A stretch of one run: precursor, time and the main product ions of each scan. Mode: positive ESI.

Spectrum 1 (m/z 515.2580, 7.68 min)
138.1290 : 551
145.0251 : 758
152.1100 : 609
153.1079 : 804
155.0731 : 999
197.0159 : 620
274.1069 : 758
387.1977 : 654
417.2339 : 574
507.3063 : 551

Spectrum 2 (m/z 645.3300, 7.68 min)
151.1160 : 121
223.0777 : 50
249.1144 : 46
253.1298 : 62
291.1442 : 49
540.1325 : 45
616.8378 : 52
619.2744 : 48
627.3124 : 46
645.3384 : 999

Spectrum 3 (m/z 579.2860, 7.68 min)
79.0210 : 621
123.0532 : 877
145.0637 : 466
160.0737 : 444
174.0513 : 422
191.1605 : 999
368.7849 : 455
400.3146 : 477
548.2002 : 444
562.2241 : 610

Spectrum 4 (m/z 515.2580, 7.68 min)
135.0904 : 509
152.1046 : 548
152.1202 : 999
160.0779 : 496
262.1486 : 683
325.1909 : 683
336.1558 : 546
455.1420 : 993
457.2634 : 770
486.1715 : 782

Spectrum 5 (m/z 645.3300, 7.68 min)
169.1147 : 61
227.1399 : 97
271.1309 : 65
375.2023 : 61
519.5416 : 101
530.3098 : 108
587.3083 : 71
610.1807 : 76
616.8378 : 102
645.3380 : 999

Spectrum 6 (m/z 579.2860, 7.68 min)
157.0599 : 631
157.1301 : 578
200.0731 : 552
266.1846 : 657
294.2890 : 670
502.1805 : 631
511.4781 : 999
543.3050 : 618
561.2907 : 868
570.2978 : 618

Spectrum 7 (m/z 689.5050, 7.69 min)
103.0459 : 597
307.1078 : 430
373.1794 : 555
383.3080 : 402
430.2696 : 402
495.7522 : 430
529.7547 : 527
631.3365 : 500
648.3401 : 999
660.1655 : 541

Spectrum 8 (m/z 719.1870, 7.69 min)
145.0511 : 21
175.1343 : 25
229.0388 : 38
229.0524 : 22
391.1902 : 21
473.7010 : 24
655.1806 : 31
677.3945 : 24
702.4449 : 27
719.1949 : 999

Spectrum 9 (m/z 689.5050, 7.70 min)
70.0410 : 610
160.0731 : 721
223.1297 : 666
436.6645 : 666
592.9532 : 814
629.8613 : 721
644.3180 : 795
648.1734 : 999
679.2966 : 684
681.8992 : 703

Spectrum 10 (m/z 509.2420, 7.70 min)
103.0564 : 595
265.1036 : 999
265.1177 : 696
334.2066 : 835
353.2353 : 974
399.8051 : 746
445.1468 : 607
469.2651 : 670
479.2128 : 595
491.2703 : 695

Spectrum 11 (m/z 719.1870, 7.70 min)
117.0946 : 81
229.0522 : 62
230.0697 : 65
387.9827 : 94
543.2202 : 70
589.2646 : 65
606.2785 : 86
635.7061 : 65
689.8691 : 95
719.1895 : 999

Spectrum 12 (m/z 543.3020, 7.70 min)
172.0636 : 202
181.1183 : 119
199.1247 : 196
426.2790 : 166
434.2025 : 119
461.2016 : 136
481.2115 : 146
525.3216 : 123
535.3140 : 149
543.3000 : 999

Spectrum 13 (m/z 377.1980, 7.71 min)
191.1505 : 677
215.1785 : 663
235.1416 : 999
294.8347 : 649
302.1985 : 592
303.1951 : 621
337.1514 : 592
342.1919 : 945
359.2314 : 776
377.2022 : 790

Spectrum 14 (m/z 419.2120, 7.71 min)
178.0856 : 621
223.1072 : 783
238.1512 : 986
302.2512 : 986
302.2684 : 702
331.2338 : 621
361.2469 : 999
362.2121 : 690
401.2389 : 648
419.2110 : 830

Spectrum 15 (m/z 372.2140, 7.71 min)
144.0475 : 559
161.0715 : 852
161.1034 : 779
243.0695 : 646
247.1288 : 588
269.1669 : 735
271.1446 : 999
331.1628 : 691
355.2213 : 617
356.2214 : 859

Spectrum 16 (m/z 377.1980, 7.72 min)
81.0699 : 542
163.1151 : 702
173.1314 : 999
193.0840 : 510
235.1699 : 574
247.1044 : 521
276.1341 : 638
303.1892 : 521
319.1893 : 697
337.1758 : 808

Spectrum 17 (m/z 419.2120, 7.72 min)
123.0775 : 749
130.0620 : 609
163.0773 : 749
195.0997 : 906
225.0815 : 593
291.1617 : 703
339.1390 : 906
347.2174 : 999
379.1843 : 609
401.2939 : 609

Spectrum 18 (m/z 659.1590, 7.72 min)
133.0845 : 306
207.0669 : 579
265.1032 : 470
265.1192 : 999
435.0970 : 307
435.1151 : 408
453.1224 : 922
508.2128 : 440
511.1562 : 397
634.9014 : 279

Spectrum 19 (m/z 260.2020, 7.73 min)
105.0761 : 282
119.0825 : 276
129.0568 : 475
132.0853 : 248
133.0916 : 999
173.0629 : 772
186.1486 : 344
220.1154 : 338
232.0999 : 434
244.1204 : 324

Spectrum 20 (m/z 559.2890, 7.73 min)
129.1000 : 170
144.1070 : 178
248.0896 : 211
274.1197 : 178
459.1930 : 153
472.1867 : 236
500.2596 : 186
515.2739 : 195
528.2504 : 186
559.2861 : 999

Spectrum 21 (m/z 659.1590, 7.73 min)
149.0254 : 327
183.1234 : 271
207.0675 : 312
265.1052 : 999
431.1272 : 287
435.1019 : 617
453.1072 : 435
453.1306 : 754
486.1628 : 312
511.1523 : 342

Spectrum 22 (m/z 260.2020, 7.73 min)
117.0653 : 568
133.0910 : 835
135.1181 : 435
145.0937 : 409
167.0698 : 577
231.0958 : 999
233.1143 : 506
245.0993 : 790
246.1306 : 444
258.0999 : 444

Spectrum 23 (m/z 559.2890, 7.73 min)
97.0698 : 639
265.1103 : 869
421.3187 : 720
434.2034 : 950
453.9639 : 589
477.2727 : 540
499.2830 : 573
499.3571 : 999
523.2151 : 622
541.8177 : 557

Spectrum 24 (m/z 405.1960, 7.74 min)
123.0844 : 342
193.0895 : 438
215.1248 : 371
217.1534 : 337
248.0748 : 371
253.1083 : 410
317.2061 : 494
347.2291 : 485
387.2338 : 694
405.1911 : 999

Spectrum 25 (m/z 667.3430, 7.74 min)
178.1225 : 999
265.1219 : 817
376.0196 : 500
489.7184 : 534
499.9075 : 534
606.2132 : 863
629.3295 : 624
638.3461 : 568
650.8682 : 602
658.3536 : 681

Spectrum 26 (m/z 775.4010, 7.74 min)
281.2133 : 28
399.1989 : 999
399.2213 : 117
400.2003 : 99
400.2153 : 50
411.1965 : 36
413.1443 : 38
501.2912 : 38
506.3233 : 32
775.4098 : 47

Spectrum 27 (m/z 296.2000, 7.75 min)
133.0624 : 861
133.1028 : 723
137.0969 : 551
159.0827 : 740
167.0773 : 706
170.9246 : 654
171.1101 : 672
187.1416 : 637
283.0696 : 568
296.2031 : 999

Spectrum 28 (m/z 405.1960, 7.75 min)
187.1586 : 429
317.2146 : 999
323.2698 : 422
333.2188 : 554
345.2016 : 427
345.2148 : 408
347.2086 : 475
352.2370 : 523
387.2165 : 781
388.2154 : 476

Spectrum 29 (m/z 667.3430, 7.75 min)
315.1525 : 528
339.2215 : 700
456.2169 : 597
496.2861 : 609
509.2684 : 574
513.2181 : 999
572.5565 : 471
585.7405 : 528
645.9738 : 471
659.3471 : 585

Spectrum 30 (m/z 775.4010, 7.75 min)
206.1259 : 54
379.1418 : 65
399.1977 : 999
400.2029 : 173
511.0648 : 49
524.3252 : 70
600.1747 : 61
712.3655 : 49
722.3912 : 81
775.4056 : 160

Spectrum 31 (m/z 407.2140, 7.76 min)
207.1417 : 273
247.1015 : 217
311.1448 : 222
326.1451 : 204
345.2503 : 277
347.2131 : 332
349.1609 : 303
349.2068 : 376
389.1886 : 222
407.2184 : 999

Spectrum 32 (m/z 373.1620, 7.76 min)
135.0837 : 131
163.0634 : 166
163.0818 : 276
175.0161 : 999
175.0255 : 284
219.1073 : 129
231.0923 : 186
292.2281 : 155
317.1221 : 295
333.2079 : 134

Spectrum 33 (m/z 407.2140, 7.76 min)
135.0782 : 436
207.0927 : 273
247.0987 : 441
249.1504 : 273
349.1539 : 406
363.2605 : 301
389.1930 : 307
389.2164 : 279
389.2304 : 420
407.2090 : 999

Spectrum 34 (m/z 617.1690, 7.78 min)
123.0764 : 575
172.1207 : 580
229.0485 : 493
241.1531 : 999
247.1080 : 592
277.1363 : 617
326.2451 : 801
403.1036 : 764
462.1430 : 629
601.6530 : 875

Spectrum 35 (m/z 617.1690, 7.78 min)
160.0736 : 561
227.0712 : 685
247.1012 : 696
262.0565 : 540
277.0626 : 561
403.0985 : 999
403.1091 : 597
507.2530 : 654
551.3225 : 540
601.1417 : 623

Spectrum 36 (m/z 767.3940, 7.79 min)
236.1705 : 27
460.0562 : 22
511.9666 : 18
575.2551 : 23
577.7700 : 22
637.2089 : 25
638.7358 : 31
641.2368 : 21
660.6620 : 18
767.4038 : 999

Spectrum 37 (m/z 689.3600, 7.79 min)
160.0807 : 76
177.1242 : 46
399.1557 : 89
492.1460 : 56
575.3333 : 121
580.8026 : 53
608.2131 : 57
655.3731 : 54
658.2748 : 57
689.3658 : 999

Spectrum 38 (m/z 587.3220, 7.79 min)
157.0535 : 999
160.0736 : 477
189.0568 : 852
207.0662 : 977
265.1075 : 726
309.2063 : 465
333.2718 : 647
363.1311 : 488
458.2734 : 454
535.9178 : 522

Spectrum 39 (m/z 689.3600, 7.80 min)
133.0839 : 42
161.0649 : 50
215.1429 : 47
247.2399 : 51
251.2142 : 69
393.7624 : 52
609.4047 : 50
612.9165 : 44
661.3528 : 78
689.3637 : 999

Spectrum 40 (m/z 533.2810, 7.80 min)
69.0339 : 436
149.0248 : 178
155.0686 : 999
235.1785 : 174
265.1075 : 372
309.3016 : 311
343.0710 : 294
346.1023 : 178
469.1456 : 220
474.3582 : 186

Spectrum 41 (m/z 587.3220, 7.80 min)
157.0472 : 771
207.0680 : 791
232.1436 : 435
259.1233 : 741
265.1118 : 672
442.2381 : 405
477.2957 : 692
482.2492 : 485
547.3098 : 851
560.2523 : 999

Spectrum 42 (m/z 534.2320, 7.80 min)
69.0309 : 150
69.0370 : 236
155.0706 : 999
185.0868 : 57
207.0750 : 109
294.1292 : 65
357.1934 : 67
437.2585 : 64
447.3152 : 55
475.2315 : 113

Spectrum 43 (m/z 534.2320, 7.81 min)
69.0318 : 175
69.0358 : 97
155.0717 : 999
234.1136 : 46
289.1941 : 85
373.1966 : 47
444.1885 : 76
491.2685 : 104
511.1716 : 61
516.2880 : 67

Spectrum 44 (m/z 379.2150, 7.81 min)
119.0956 : 558
136.0434 : 523
167.0733 : 626
220.1078 : 512
235.1453 : 535
263.1328 : 591
301.1872 : 660
309.0250 : 558
321.2080 : 648
379.2117 : 999

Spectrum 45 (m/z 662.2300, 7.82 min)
149.0242 : 154
157.0633 : 92
207.0657 : 402
207.0761 : 97
215.0920 : 999
265.1082 : 903
265.1251 : 144
421.1666 : 334
526.3638 : 96
539.2834 : 94

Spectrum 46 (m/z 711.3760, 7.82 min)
283.1208 : 999
345.1405 : 516
375.1835 : 725
554.3073 : 451
570.8813 : 709
627.2519 : 467
682.8810 : 722
693.4358 : 822
702.8807 : 696
703.8956 : 483

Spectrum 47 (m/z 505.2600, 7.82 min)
123.0843 : 543
174.1308 : 981
180.0639 : 721
207.1168 : 971
258.2291 : 501
275.1719 : 501
460.1710 : 999
469.3289 : 647
487.2736 : 710
488.2719 : 751

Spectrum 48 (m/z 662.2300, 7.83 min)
149.0196 : 129
207.0640 : 359
207.0742 : 198
215.0910 : 999
215.1015 : 370
216.0968 : 135
265.1091 : 812
266.1129 : 243
421.1465 : 274
539.2874 : 119

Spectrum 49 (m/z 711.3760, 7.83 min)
213.1990 : 110
417.1708 : 110
427.1319 : 110
475.2731 : 149
557.6857 : 129
637.1339 : 127
670.1998 : 121
689.3702 : 173
695.3813 : 129
711.3841 : 999

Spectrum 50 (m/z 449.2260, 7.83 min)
137.1035 : 351
183.1111 : 531
190.1629 : 378
203.1725 : 513
215.1109 : 396
250.1099 : 504
289.1259 : 549
372.2203 : 387
391.2436 : 999
392.2633 : 423

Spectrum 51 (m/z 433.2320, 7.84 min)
113.1217 : 753
193.0869 : 784
236.9989 : 891
319.3113 : 830
362.1808 : 999
376.2580 : 784
393.1844 : 784
415.2601 : 768
415.2906 : 861
416.2459 : 894

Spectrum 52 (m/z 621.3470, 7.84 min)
152.0652 : 716
178.0046 : 656
228.1021 : 820
249.1292 : 656
266.1251 : 641
273.1773 : 924
463.2471 : 746
498.9386 : 686
508.3510 : 954
593.1210 : 999

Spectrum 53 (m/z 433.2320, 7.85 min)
132.0887 : 491
137.0670 : 456
150.0383 : 288
271.1772 : 274
287.0896 : 267
296.1699 : 456
313.2805 : 288
372.3836 : 548
387.2454 : 274
433.2308 : 999

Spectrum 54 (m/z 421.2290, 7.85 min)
192.0291 : 513
198.1260 : 553
215.1525 : 810
220.9540 : 661
237.1009 : 607
279.2079 : 729
333.2609 : 985
335.2133 : 621
361.2362 : 999
403.1889 : 904

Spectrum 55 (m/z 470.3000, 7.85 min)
89.0616 : 114
171.1328 : 719
171.1427 : 999
172.1370 : 167
172.1457 : 99
189.0654 : 182
232.1362 : 106
294.1845 : 114
297.0403 : 154
355.0892 : 236

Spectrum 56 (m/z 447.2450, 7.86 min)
123.0793 : 999
145.0565 : 527
156.1118 : 856
253.1447 : 724
375.2304 : 505
383.1437 : 593
383.2598 : 713
387.2068 : 560
389.2496 : 725
430.2749 : 725

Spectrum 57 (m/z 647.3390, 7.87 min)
163.1494 : 460
223.0999 : 487
309.1805 : 487
412.2130 : 434
463.1249 : 683
494.1125 : 447
579.7932 : 999
602.3241 : 473
617.2723 : 513
632.3251 : 868

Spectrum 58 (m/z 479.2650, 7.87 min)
137.0989 : 208
148.1234 : 166
225.9179 : 166
363.2573 : 162
421.2218 : 187
422.2224 : 203
434.3011 : 162
436.2249 : 220
463.2507 : 262
479.2686 : 999

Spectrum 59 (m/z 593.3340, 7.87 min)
122.1085 : 999
207.0654 : 681
243.0732 : 681
335.2142 : 893
366.3383 : 969
463.1147 : 621
471.1860 : 636
474.1756 : 969
534.2973 : 863
557.2380 : 666

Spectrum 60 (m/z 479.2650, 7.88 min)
85.0651 : 731
109.0637 : 473
123.0813 : 591
273.2507 : 601
318.1149 : 462
332.1869 : 827
373.2790 : 999
396.2877 : 473
411.1700 : 451
461.2517 : 655

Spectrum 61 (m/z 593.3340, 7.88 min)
218.1497 : 174
283.1426 : 159
298.1616 : 170
310.1492 : 184
347.1704 : 195
416.0661 : 159
540.3307 : 159
548.3450 : 181
562.2623 : 163
593.3427 : 999

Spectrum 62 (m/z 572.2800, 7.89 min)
149.0304 : 959
207.0629 : 801
233.0843 : 886
260.0901 : 843
265.1242 : 799
389.1591 : 654
436.2313 : 697
515.1284 : 999
531.2236 : 712
554.6337 : 959

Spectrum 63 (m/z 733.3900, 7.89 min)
274.1197 : 90
413.1170 : 105
450.0921 : 93
503.1848 : 135
562.2844 : 86
607.2197 : 88
616.3461 : 172
705.2594 : 88
716.4641 : 116
733.3928 : 999

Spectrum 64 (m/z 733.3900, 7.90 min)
173.1223 : 50
349.1006 : 46
364.1939 : 46
375.2107 : 46
423.1300 : 59
507.1718 : 57
516.1488 : 47
689.4052 : 62
715.4001 : 62
733.3912 : 999

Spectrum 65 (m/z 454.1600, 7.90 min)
133.0308 : 246
149.0252 : 575
188.0703 : 270
207.0603 : 236
207.0713 : 388
230.1207 : 999
231.1212 : 153
336.0820 : 700
336.0978 : 462
337.0897 : 153

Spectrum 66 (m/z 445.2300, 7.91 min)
95.0931 : 702
121.1005 : 365
139.0795 : 999
151.0500 : 432
174.0673 : 452
362.2272 : 605
362.9485 : 394
386.2133 : 461
404.2078 : 461
414.2012 : 375

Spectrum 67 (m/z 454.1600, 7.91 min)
130.0315 : 286
149.0199 : 163
149.0284 : 398
160.0772 : 180
207.0676 : 584
221.0715 : 278
230.1180 : 448
336.0844 : 999
336.1027 : 609
376.1239 : 185

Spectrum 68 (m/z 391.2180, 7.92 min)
123.0819 : 990
136.1187 : 999
204.0544 : 544
217.1321 : 446
230.0982 : 455
245.1176 : 660
303.2261 : 517
373.2574 : 401
374.2345 : 616
375.2610 : 616

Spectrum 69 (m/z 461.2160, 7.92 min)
139.1222 : 700
209.0861 : 690
302.0377 : 999
373.2292 : 803
376.2655 : 515
399.2487 : 535
399.2616 : 505
403.1875 : 463
444.2398 : 669
461.2097 : 666

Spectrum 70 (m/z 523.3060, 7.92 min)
103.0661 : 789
160.0825 : 929
178.1286 : 929
264.2375 : 649
363.1981 : 999
365.2273 : 806
488.3062 : 929
495.2339 : 981
505.3208 : 684
507.2501 : 859

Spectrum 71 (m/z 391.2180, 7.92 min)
150.1337 : 741
160.0827 : 803
253.1433 : 776
291.1884 : 882
303.2249 : 717
303.2455 : 600
331.1896 : 764
331.2726 : 729
333.2085 : 623
373.2369 : 999

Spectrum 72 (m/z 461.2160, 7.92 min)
179.1104 : 622
252.1472 : 436
280.1161 : 575
335.7012 : 575
349.1997 : 529
350.2050 : 538
402.2292 : 538
403.1992 : 775
421.2593 : 417
461.2118 : 999

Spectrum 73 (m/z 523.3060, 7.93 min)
117.0692 : 483
156.0987 : 559
173.1117 : 426
213.9805 : 464
229.0477 : 502
364.3264 : 445
382.3447 : 643
483.3258 : 416
500.8177 : 568
523.2983 : 999

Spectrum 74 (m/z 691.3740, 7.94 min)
160.0791 : 999
293.1588 : 714
315.2332 : 771
344.1474 : 514
354.1311 : 728
470.1550 : 614
471.2596 : 471
500.9810 : 485
530.2065 : 500
590.8438 : 471

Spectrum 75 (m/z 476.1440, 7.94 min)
182.0903 : 803
201.1177 : 704
221.0946 : 704
249.1117 : 852
329.0868 : 770
331.1962 : 803
377.3095 : 803
415.2518 : 999
417.2665 : 704
458.3337 : 770

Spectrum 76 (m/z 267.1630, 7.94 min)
91.0595 : 705
95.0846 : 502
101.0250 : 353
119.0833 : 409
119.0889 : 999
133.1016 : 776
135.0514 : 400
143.1134 : 517
193.1245 : 345
239.1673 : 478

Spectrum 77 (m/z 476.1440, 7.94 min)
83.0503 : 662
233.1643 : 999
289.1901 : 648
305.1442 : 648
380.1917 : 688
400.0959 : 553
409.1910 : 675
426.0964 : 688
447.2786 : 702
459.2372 : 918

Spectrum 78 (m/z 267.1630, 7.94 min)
95.0859 : 429
105.0732 : 625
112.0909 : 373
119.0858 : 999
140.9680 : 364
183.1338 : 560
199.1462 : 401
224.1420 : 934
236.1526 : 579
238.1585 : 364

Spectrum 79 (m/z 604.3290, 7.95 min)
109.0978 : 647
157.0952 : 734
207.0670 : 588
244.0792 : 720
397.2299 : 896
433.8031 : 558
514.2623 : 558
523.2823 : 647
558.2273 : 999
586.3373 : 558

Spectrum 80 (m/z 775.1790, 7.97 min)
134.0787 : 48
229.0483 : 50
413.1348 : 37
516.5987 : 52
565.4216 : 39
602.1167 : 39
675.9396 : 46
744.4146 : 75
748.4504 : 47
775.1832 : 999

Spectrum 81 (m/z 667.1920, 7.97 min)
149.0264 : 715
196.1140 : 794
247.1059 : 422
265.0991 : 999
265.1098 : 379
273.1976 : 593
291.0050 : 314
482.2291 : 379
539.3278 : 579
633.0694 : 350

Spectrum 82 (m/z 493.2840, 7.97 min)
109.0685 : 90
161.0762 : 92
194.0423 : 123
264.1377 : 148
353.1013 : 145
379.2992 : 104
393.2089 : 107
407.1806 : 119
475.3000 : 99
493.2795 : 999

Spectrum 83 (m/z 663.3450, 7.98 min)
160.0724 : 240
389.3926 : 194
419.7494 : 147
471.1752 : 224
597.2959 : 163
617.1031 : 999
618.1095 : 380
623.1038 : 630
623.1276 : 258
624.1171 : 337

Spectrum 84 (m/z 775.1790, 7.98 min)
161.0858 : 93
195.1343 : 104
229.0458 : 181
455.7552 : 112
524.0269 : 112
632.3024 : 95
676.6534 : 121
749.9163 : 95
758.4003 : 105
775.1726 : 999

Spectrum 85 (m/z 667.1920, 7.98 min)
139.1228 : 82
207.0673 : 95
265.1046 : 77
265.1173 : 124
472.1852 : 65
491.0417 : 75
504.1532 : 59
585.8330 : 59
591.2817 : 64
667.2018 : 999

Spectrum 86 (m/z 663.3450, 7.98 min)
91.0546 : 225
343.1496 : 220
411.8364 : 225
440.1857 : 319
617.0878 : 348
617.1050 : 478
618.0993 : 950
623.0985 : 680
623.1261 : 646
663.3386 : 999

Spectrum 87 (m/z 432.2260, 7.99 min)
119.0860 : 999
135.0786 : 97
135.0848 : 135
237.1508 : 65
258.2112 : 67
304.1095 : 72
304.1627 : 78
356.1610 : 102
391.1910 : 83
415.2583 : 79

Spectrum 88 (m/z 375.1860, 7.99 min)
177.1350 : 195
247.2115 : 216
252.1033 : 166
261.1763 : 181
264.1496 : 160
290.2104 : 172
317.1672 : 999
317.1808 : 403
317.2198 : 152
335.2257 : 160

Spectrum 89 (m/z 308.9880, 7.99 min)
107.0853 : 980
117.0774 : 788
123.1171 : 807
200.0781 : 999
203.1041 : 788
222.1257 : 692
227.1615 : 846
263.0875 : 711
265.1613 : 826
274.1640 : 730

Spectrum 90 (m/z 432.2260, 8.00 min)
91.0548 : 75
119.0581 : 43
119.0851 : 999
135.0806 : 504
261.1898 : 42
265.1542 : 103
274.2250 : 49
375.2123 : 44
391.2617 : 57
406.1527 : 49

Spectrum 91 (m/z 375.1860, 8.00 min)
123.1157 : 129
153.0864 : 132
215.1156 : 280
276.2091 : 171
315.1985 : 117
317.1661 : 355
317.1822 : 999
317.2173 : 129
335.2294 : 292
335.2453 : 183

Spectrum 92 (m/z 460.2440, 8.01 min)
88.0428 : 142
119.0809 : 241
119.0887 : 999
129.0571 : 137
144.0078 : 137
145.1051 : 156
207.0972 : 148
222.0570 : 145
280.0649 : 159
323.2707 : 154

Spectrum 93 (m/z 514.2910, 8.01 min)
100.1130 : 721
100.1204 : 402
101.1188 : 216
115.0974 : 238
119.0862 : 437
351.0943 : 999
453.2635 : 269
463.7740 : 309
474.2395 : 274
484.2208 : 331

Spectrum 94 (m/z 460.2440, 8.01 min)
107.0870 : 301
119.0846 : 999
123.0856 : 133
135.0803 : 183
160.0832 : 106
213.1145 : 110
213.1209 : 270
308.1907 : 183
339.2272 : 228
383.1943 : 182

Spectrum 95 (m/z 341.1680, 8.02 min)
111.0088 : 131
111.0160 : 128
113.0611 : 105
139.0024 : 999
140.0112 : 110
157.0135 : 132
179.0759 : 112
281.1930 : 79
301.0903 : 105
301.1782 : 83

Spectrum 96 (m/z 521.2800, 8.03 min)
160.0741 : 264
241.1978 : 203
265.1599 : 268
291.1368 : 208
374.1520 : 234
405.2169 : 251
461.1045 : 199
466.1329 : 229
503.3874 : 355
521.2844 : 999

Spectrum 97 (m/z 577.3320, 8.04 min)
177.0970 : 478
258.0504 : 577
260.1150 : 661
334.2689 : 676
388.1991 : 802
397.1938 : 549
414.1110 : 633
503.0303 : 535
516.3585 : 493
516.4263 : 999

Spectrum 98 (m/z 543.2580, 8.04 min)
99.0391 : 898
125.9803 : 677
147.0785 : 745
155.1087 : 965
265.1168 : 728
279.1263 : 830
421.2385 : 999
498.3674 : 694
500.3106 : 847
515.3041 : 711

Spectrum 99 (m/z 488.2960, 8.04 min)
100.1134 : 999
165.0853 : 561
231.7865 : 276
303.1247 : 281
306.1402 : 247
311.1262 : 219
366.0547 : 238
427.2912 : 214
447.2209 : 357
488.2979 : 221

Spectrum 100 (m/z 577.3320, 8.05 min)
235.1148 : 739
265.1155 : 934
304.2026 : 635
370.0717 : 999
410.1530 : 739
440.2427 : 700
448.2350 : 661
535.7538 : 791
559.3734 : 700
560.2129 : 700

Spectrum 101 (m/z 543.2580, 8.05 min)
111.0879 : 301
163.1201 : 551
225.1640 : 396
240.1227 : 310
244.0781 : 405
318.1140 : 999
367.0284 : 448
399.2150 : 310
484.3047 : 293
525.3384 : 697

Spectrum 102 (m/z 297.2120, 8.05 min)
91.0519 : 397
95.0895 : 332
119.0907 : 289
121.1048 : 352
131.0864 : 498
135.1217 : 262
149.0956 : 333
177.1280 : 999
205.1199 : 320
233.1310 : 255

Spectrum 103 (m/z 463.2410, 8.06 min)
137.0685 : 666
139.0904 : 999
218.1460 : 769
229.1613 : 781
233.1153 : 948
335.2076 : 727
335.2206 : 821
353.2381 : 653
435.3124 : 628
446.2986 : 727

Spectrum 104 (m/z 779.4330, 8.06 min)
302.9000 : 47
451.0430 : 61
465.1707 : 90
550.2150 : 45
557.3400 : 44
578.2698 : 84
682.9126 : 84
697.9922 : 47
740.3064 : 42
779.4407 : 999

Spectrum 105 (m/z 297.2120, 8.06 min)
91.0571 : 401
95.0865 : 999
107.0853 : 700
121.1036 : 873
135.0829 : 576
177.1209 : 479
177.1313 : 755
195.0939 : 911
205.1239 : 563
264.0646 : 434

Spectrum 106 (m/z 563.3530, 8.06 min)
195.1143 : 333
229.0528 : 306
233.1259 : 313
322.2341 : 292
331.2452 : 387
370.2139 : 272
371.3036 : 374
427.7332 : 999
536.2668 : 523
546.3306 : 367

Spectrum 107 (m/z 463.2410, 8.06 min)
151.0313 : 509
189.0980 : 925
293.1736 : 472
335.2288 : 759
340.0553 : 453
353.2259 : 817
436.2252 : 426
445.2613 : 999
445.2824 : 443
445.3018 : 555

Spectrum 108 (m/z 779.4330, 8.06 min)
130.0772 : 634
379.1859 : 413
393.2344 : 874
400.4354 : 461
447.1257 : 461
512.2469 : 471
626.7798 : 365
706.2713 : 547
718.3403 : 999
739.9938 : 490

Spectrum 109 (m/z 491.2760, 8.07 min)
105.0727 : 999
203.1086 : 699
247.1370 : 682
265.7213 : 932
333.1975 : 799
363.2340 : 882
378.1866 : 832
433.2707 : 616
450.7535 : 849
451.3029 : 682

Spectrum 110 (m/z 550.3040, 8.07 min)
148.0821 : 302
184.0744 : 298
310.1051 : 182
336.1978 : 173
413.1308 : 200
422.7780 : 178
435.2356 : 316
488.2071 : 209
521.2719 : 222
550.3115 : 999

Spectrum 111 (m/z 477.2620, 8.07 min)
219.0553 : 706
225.0868 : 672
265.1509 : 672
289.1833 : 775
315.1687 : 672
345.2203 : 947
373.2314 : 689
418.2885 : 672
420.2444 : 740
437.1736 : 999

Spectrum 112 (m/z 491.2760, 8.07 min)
135.0852 : 811
142.0982 : 656
160.0743 : 811
290.1624 : 859
321.1903 : 733
364.2438 : 796
373.1947 : 624
396.1472 : 983
433.2562 : 999
451.2888 : 750

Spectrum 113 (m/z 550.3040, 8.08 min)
151.0816 : 843
195.2014 : 648
215.1538 : 304
256.2016 : 999
338.6844 : 263
406.2381 : 297
462.0956 : 824
493.2199 : 446
507.3256 : 304
523.1720 : 283

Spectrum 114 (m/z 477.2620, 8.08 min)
135.1269 : 999
169.0572 : 656
176.1172 : 671
250.1599 : 656
273.0278 : 796
333.1733 : 765
378.1884 : 687
420.1679 : 640
437.1858 : 640
459.2564 : 828

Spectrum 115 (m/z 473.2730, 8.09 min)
206.0420 : 348
206.0569 : 224
210.1397 : 157
233.1941 : 195
268.2651 : 999
324.1996 : 150
335.1097 : 145
335.3044 : 140
428.7188 : 150
464.2984 : 176

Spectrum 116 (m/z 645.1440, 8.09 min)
89.0650 : 170
133.0873 : 119
171.1386 : 999
229.0560 : 162
251.0961 : 133
251.1053 : 105
457.1517 : 498
473.2232 : 91
531.1606 : 99
586.3115 : 93

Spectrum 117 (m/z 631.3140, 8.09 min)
161.0733 : 361
178.1400 : 415
294.0093 : 478
305.1463 : 425
411.2011 : 446
429.0959 : 382
571.2626 : 393
585.7265 : 999
591.1857 : 415
613.3181 : 425

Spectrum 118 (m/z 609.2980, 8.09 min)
150.0793 : 514
222.1682 : 529
229.0789 : 999
265.1109 : 691
299.1047 : 537
395.0746 : 661
402.7035 : 675
409.1859 : 631
416.1950 : 602
538.4455 : 896

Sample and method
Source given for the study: cover crops
Preparation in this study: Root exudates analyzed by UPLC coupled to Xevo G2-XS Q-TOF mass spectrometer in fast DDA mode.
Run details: material: root exudate
Study: CoverCrop RootExudates LCMS/MS DDA
Repository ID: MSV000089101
